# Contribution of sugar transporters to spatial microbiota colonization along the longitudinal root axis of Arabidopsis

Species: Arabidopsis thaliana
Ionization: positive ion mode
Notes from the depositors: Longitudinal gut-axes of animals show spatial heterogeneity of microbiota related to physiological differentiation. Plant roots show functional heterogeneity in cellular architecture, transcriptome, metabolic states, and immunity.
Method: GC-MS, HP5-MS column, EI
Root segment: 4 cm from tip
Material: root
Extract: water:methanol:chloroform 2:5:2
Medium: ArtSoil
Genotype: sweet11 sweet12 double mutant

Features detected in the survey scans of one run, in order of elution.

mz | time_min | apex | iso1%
163.0 | 19.96 | 3.2e3 | -
233.1 | 19.96 | 3.1e3 | -
475.0 | 19.96 | 2.7e3 | 39
227.1 | 19.96 | 2.6e3 | -
489.1 | 19.96 | 2.5e3 | 44
435.2 | 19.96 | 2.5e3 | -
115.0 | 19.96 | 2.4e3 | -
116.0 | 19.96 | 2.3e3 | -
255.0 | 19.96 | 2.1e3 | -
318.1 | 19.96 | 2.0e3 | -
459.0 | 19.96 | 1.9e3 | 40
280.1 | 19.96 | 1.8e3 | -
413.0 | 19.96 | 1.7e3 | -
400.0 | 19.96 | 1.5e3 | -
250.9 | 19.96 | 1.4e3 | -
99.0 | 19.96 | 1.3e3 | -
139.0 | 19.96 | 1.3e3 | -
167.0 | 19.96 | 1.3e3 | -
128.0 | 19.96 | 1.2e3 | -
536.0 | 19.96 | 1.1e3 | -
373.1 | 19.96 | 1.1e3 | -
304.1 | 19.96 | 1.1e3 | -
285.0 | 19.96 | 1.1e3 | -
473.0 | 19.96 | 1.1e3 | -
477.0 | 19.96 | 1.0e3 | 46
239.0 | 19.96 | 1.0e3 | -
460.9 | 19.97 | 2.3e3 | 43
577.2 | 19.97 | 1.7e3 | 52
534.9 | 19.97 | 1.6e3 | -
289.0 | 19.97 | 1.4e3 | -
225.0 | 19.97 | 1.3e3 | -
533.0 | 19.97 | 1.2e3 | 43
178.9 | 19.97 | 1.1e3 | -
202.0 | 19.97 | 1.1e3 | -
235.0 | 19.97 | 1.1e3 | -
270.1 | 19.97 | 1.4e3 | -
263.0 | 19.97 | 1.4e3 | -
197.0 | 19.98 | 4.3e3 | 17
253.9 | 19.98 | 1.2e3 | -
159.0 | 20.01 | 1.8e3 | -
329.2 | 20.01 | 3.6e3 | 32
97.0 | 20.01 | 2.8e3 | -
145.0 | 20.01 | 2.4e3 | -
84.0 | 20.01 | 1.7e3 | -
99.0 | 20.01 | 1.6e3 | -
109.0 | 20.01 | 1.6e3 | -
82.0 | 20.01 | 1.5e3 | -
172.0 | 20.01 | 1.2e3 | -
185.0 | 20.01 | 1.1e3 | -
201.1 | 20.02 | 5.8e3 | 23
313.2 | 20.02 | 3.8e3 | 27
71.1 | 20.02 | 3.1e3 | -
83.1 | 20.02 | 3.0e3 | -
111.0 | 20.02 | 2.8e3 | -
213.1 | 20.02 | 2.6e3 | 22
247.1 | 20.02 | 2.6e3 | 23
98.0 | 20.02 | 2.4e3 | -
95.0 | 20.02 | 2.3e3 | -
139.1 | 20.02 | 1.6e3 | -
297.1 | 20.02 | 1.4e3 | 32
123.1 | 20.02 | 1.2e3 | -
85.1 | 20.02 | 2.3e3 | -
70.0 | 20.02 | 1.8e3 | -
112.0 | 20.02 | 1.7e3 | -
228.0 | 20.02 | 1.2e3 | -
171.0 | 20.02 | 1.0e3 | -
92.9 | 20.06 | 1.1e3 | -
145.0 | 20.10 | 4.0e3 | -
71.1 | 20.10 | 4.2e3 | -
97.1 | 20.10 | 3.8e3 | -
159.1 | 20.10 | 3.0e3 | 17
70.0 | 20.10 | 2.7e3 | -
81.0 | 20.10 | 2.6e3 | -
139.0 | 20.10 | 2.4e3 | -
157.0 | 20.10 | 2.3e3 | -
231.1 | 20.10 | 2.2e3 | -
173.0 | 20.10 | 2.1e3 | -
109.0 | 20.10 | 2.1e3 | -
215.1 | 20.10 | 2.1e3 | -
169.0 | 20.10 | 2.1e3 | -
172.1 | 20.10 | 1.7e3 | -
171.0 | 20.10 | 1.6e3 | -
72.0 | 20.10 | 1.6e3 | -
136.9 | 20.10 | 1.2e3 | -
198.0 | 20.10 | 1.1e3 | -
201.1 | 20.10 | 7.8e3 | 21
313.2 | 20.10 | 6.5e3 | 33
129.0 | 20.10 | 6.2e3 | -
111.1 | 20.10 | 5.4e3 | -
329.3 | 20.10 | 5.4e3 | 31
132.0 | 20.10 | 4.2e3 | -
213.1 | 20.10 | 3.7e3 | 21
98.0 | 20.10 | 3.2e3 | -
85.1 | 20.10 | 3.1e3 | -
143.0 | 20.10 | 3.0e3 | -
247.1 | 20.10 | 2.8e3 | -
229.1 | 20.10 | 2.2e3 | -
156.0 | 20.10 | 2.2e3 | -
84.0 | 20.10 | 2.2e3 | -
246.1 | 20.10 | 2.0e3 | -
82.0 | 20.10 | 2.0e3 | -
99.0 | 20.10 | 1.9e3 | -
469.4 | 20.10 | 1.6e3 | 43
228.1 | 20.10 | 1.6e3 | -
232.0 | 20.10 | 1.1e3 | -
140.0 | 20.10 | 1.0e3 | -
117.0 | 20.11 | 5.7e3 | -
83.1 | 20.11 | 4.7e3 | -
95.0 | 20.11 | 3.4e3 | -
112.1 | 20.11 | 2.3e3 | -
297.2 | 20.11 | 2.0e3 | -
113.0 | 20.11 | 2.0e3 | -
170.0 | 20.11 | 1.5e3 | -
123.0 | 20.11 | 1.5e3 | -
110.1 | 20.11 | 1.1e3 | -
204.1 | 20.11 | 5.8e3 | -
367.3 | 20.11 | 1.4e3 | 41
185.0 | 20.11 | 3.6e3 | 23
296.2 | 20.11 | 1.5e3 | -
125.0 | 20.11 | 1.3e3 | -
386.2 | 20.11 | 1.5e3 | -
197.0 | 20.15 | 1.0e3 | -
221.1 | 20.33 | 4.6e3 | 20
295.0 | 20.33 | 1.8e3 | 31
369.0 | 20.33 | 1.3e3 | 36
399.3 | 20.46 | 4.8e3 | 30
203.0 | 20.46 | 1.2e3 | -
314.0 | 20.51 | 1.4e3 | -
242.0 | 20.51 | 1.3e3 | -
134.0 | 20.53 | 1.1e3 | -
218.0 | 20.53 | 2.8e3 | -
389.0 | 20.53 | 1.9e3 | -
451.1 | 20.54 | 2.6e3 | 45
178.9 | 20.54 | 1.7e3 | -
373.0 | 20.54 | 1.5e3 | -
71.1 | 20.57 | 7.8e3 | -
98.0 | 20.57 | 3.4e3 | -
84.0 | 20.57 | 3.2e3 | -
143.1 | 20.57 | 2.9e3 | -
297.1 | 20.57 | 2.0e3 | 31
158.1 | 20.57 | 1.7e3 | -
82.0 | 20.57 | 1.5e3 | -
111.0 | 20.57 | 1.5e3 | -
157.0 | 20.57 | 1.5e3 | -
184.0 | 20.57 | 1.3e3 | -
83.1 | 20.58 | 4.7e3 | -
113.1 | 20.58 | 4.6e3 | 13
97.0 | 20.58 | 3.4e3 | -
203.0 | 20.58 | 2.5e3 | -
139.0 | 20.58 | 2.5e3 | -
166.0 | 20.58 | 2.1e3 | -
315.1 | 20.58 | 1.8e3 | 31
121.0 | 20.58 | 1.3e3 | -
361.2 | 20.58 | 5.1e3 | 30
125.0 | 20.58 | 1.9e3 | -
161.0 | 20.58 | 1.6e3 | -
116.0 | 20.59 | 1.9e3 | -
155.0 | 20.63 | 1.3e3 | -
169.0 | 20.66 | 2.1e3 | -
205.1 | 20.66 | 3.7e3 | -
271.0 | 20.66 | 2.2e3 | 26
245.0 | 20.66 | 1.2e3 | -
129.0 | 20.67 | 3.2e3 | -
189.0 | 20.67 | 1.5e3 | -
236.0 | 20.67 | 1.4e3 | 27
494.2 | 20.67 | 1.2e3 | 39
206.0 | 20.67 | 1.8e3 | -
319.1 | 20.67 | 1.6e3 | -
243.0 | 20.67 | 1.5e3 | -
305.0 | 20.67 | 1.1e3 | -
451.2 | 20.67 | 1.1e3 | 33
333.1 | 20.67 | 1.3e3 | -
157.0 | 20.67 | 1.1e3 | -
97.0 | 20.71 | 2.3e3 | -
361.2 | 20.71 | 4.3e3 | 36
132.0 | 20.71 | 3.1e3 | -
425.4 | 20.71 | 2.7e3 | 30
117.0 | 20.72 | 5.7e3 | -
133.9 | 20.73 | 1.3e3 | -
97.0 | 20.73 | 2.1e3 | -
206.0 | 20.73 | 2.0e3 | -
265.0 | 20.74 | 5.4e3 | -
297.1 | 20.74 | 4.5e3 | 30
205.0 | 20.74 | 3.9e3 | -
145.0 | 20.74 | 3.3e3 | -
402.9 | 20.74 | 2.6e3 | 32
461.0 | 20.74 | 2.6e3 | 46
417.0 | 20.74 | 2.4e3 | 37
219.0 | 20.74 | 2.0e3 | -
248.9 | 20.74 | 2.0e3 | -
280.0 | 20.74 | 1.8e3 | -
413.0 | 20.74 | 1.8e3 | -
340.0 | 20.74 | 1.4e3 | -
322.9 | 20.74 | 1.1e3 | -
487.0 | 20.74 | 1.0e3 | -
505.1 | 20.74 | 8.3e3 | 35
401.0 | 20.74 | 8.1e3 | 33
326.9 | 20.74 | 8.0e3 | 29
415.0 | 20.74 | 7.3e3 | -
325.0 | 20.74 | 4.8e3 | 35
